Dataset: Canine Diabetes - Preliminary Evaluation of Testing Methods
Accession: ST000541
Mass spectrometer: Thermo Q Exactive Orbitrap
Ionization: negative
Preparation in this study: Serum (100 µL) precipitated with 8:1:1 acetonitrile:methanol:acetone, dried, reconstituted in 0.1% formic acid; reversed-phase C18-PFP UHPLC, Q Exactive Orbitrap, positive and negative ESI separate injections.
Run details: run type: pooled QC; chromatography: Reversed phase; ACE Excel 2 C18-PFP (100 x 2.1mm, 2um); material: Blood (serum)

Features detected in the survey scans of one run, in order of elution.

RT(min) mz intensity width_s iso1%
0.77 188.9071 4.1e4 2 -
0.78 170.8708 1.0e5 3 -
0.78 205.8393 9.0e4 5 -
0.78 210.9721 8.3e4 3 -
0.78 207.8365 7.9e4 5 -
0.78 210.9139 5.7e4 4 -
0.78 126.8810 5.7e4 2 -
0.78 286.0656 5.0e4 3 -
0.78 233.9778 3.8e4 4 -
0.78 118.9516 3.2e4 3 -
0.78 135.0298 2.9e4 2 -
0.78 221.8516 6.7e4 1 -
0.78 223.8487 6.2e4 1 -
0.78 172.8677 5.5e4 2 -
0.78 203.9964 5.2e4 1 -
0.78 209.8338 2.9e4 1 -
0.78 134.9903 1.1e5 2 -
0.78 104.9536 1.0e5 5 -
0.78 136.9323 9.5e4 4 -
0.78 180.8812 8.9e4 3 -
0.78 189.0214 4.1e4 1 -
0.78 182.8964 3.7e4 4 -
0.78 216.8576 3.5e4 2 -
0.79 180.8995 1.3e5 4 -
0.79 136.9097 6.2e4 3 -
0.79 133.9941 3.7e4 2 -
0.79 89.0752 5.6e4 3 -
0.80 119.9469 1.2e5 2 -
0.80 97.0115 8.1e4 15 -
0.80 181.9174 5.1e4 2 -
0.80 242.0757 4.5e4 2 -
0.80 121.9441 4.0e4 2 -
0.80 94.9803 3.7e4 2 -
0.80 130.9921 1.3e5 3 -
0.80 257.8190 5.9e4 6 -
0.80 101.9807 5.6e4 3 -
0.80 279.9257 4.5e4 3 -
0.80 173.9654 1.5e5 3 -
0.80 129.9757 1.1e5 2 -
0.81 187.8609 1.9e5 2 -
0.81 189.8580 1.0e5 3 -
0.81 207.9184 3.3e4 2 -
0.81 235.9361 3.3e4 2 -
0.81 232.9142 3.1e4 7 -
0.81 146.9660 1.7e5 3 -
0.81 191.9462 1.3e5 2 -
0.81 231.8945 3.0e4 28 -
0.82 88.8990 4.2e4 5 -
0.82 255.8219 6.0e4 6 -
0.82 89.0765 3.5e4 2 -
0.82 88.9006 3.1e4 2 -
0.84 92.0066 1.8e5 11 -
0.84 99.0084 3.8e4 18 -
0.84 105.0190 3.1e4 3 -
0.85 149.0090 4.4e4 4 -
0.85 259.9859 3.1e4 2 -
0.85 118.0145 1.4e5 71 -
0.85 88.9651 2.0e5 9 -
0.85 284.9174 5.0e4 62 -
0.86 229.9158 2.9e4 15 -
0.87 75.0082 1.7e5 6 -
0.87 126.9050 1.2e5 3 -
0.87 96.9598 9.7e4 8 -
0.87 387.1142 3.6e4 2 -
0.88 298.9165 1.4e5 62 -
0.89 92.0066 1.7e5 1 -
0.89 82.9538 6.9e4 3 -
0.89 244.0134 6.2e4 2 -
0.89 256.9550 3.4e4 24 -
0.89 212.9675 3.2e4 3 -
0.89 182.0434 1.6e5 2 4
0.89 100.9879 1.2e5 10 -
0.89 272.0385 7.8e4 2 -
0.89 210.9721 6.6e4 3 -
0.89 245.0578 5.3e4 2 -
0.89 102.9486 3.9e4 35 -
0.89 134.9898 3.4e4 3 -
0.90 201.0683 1.8e5 2 4
0.90 263.0387 6.8e4 2 -
0.90 228.0489 5.3e4 2 -
0.90 288.0034 3.6e4 2 -
0.90 169.0574 3.0e4 2 -
0.90 233.0053 2.9e4 2 -
0.90 322.8977 1.7e5 64 12
0.90 141.0305 2.9e4 3 -
0.91 222.9356 9.8e4 63 -
0.91 117.0193 4.1e4 7 -
0.91 92.0066 1.9e5 4 -
0.91 148.9545 9.1e4 63 -
0.91 89.0754 5.2e4 1 -
0.92 98.0244 8.1e4 71 -
0.92 92.9743 6.7e4 66 -
0.92 170.9742 3.2e4 4 -
0.92 149.0454 6.5e4 2 -
0.93 144.9775 3.0e4 3 -
0.94 344.8796 5.6e4 63 -
0.94 88.9654 2.0e5 3 -
0.94 240.9276 1.1e5 62 -
0.94 257.8190 4.3e4 6 -
0.94 255.8219 4.0e4 5 -
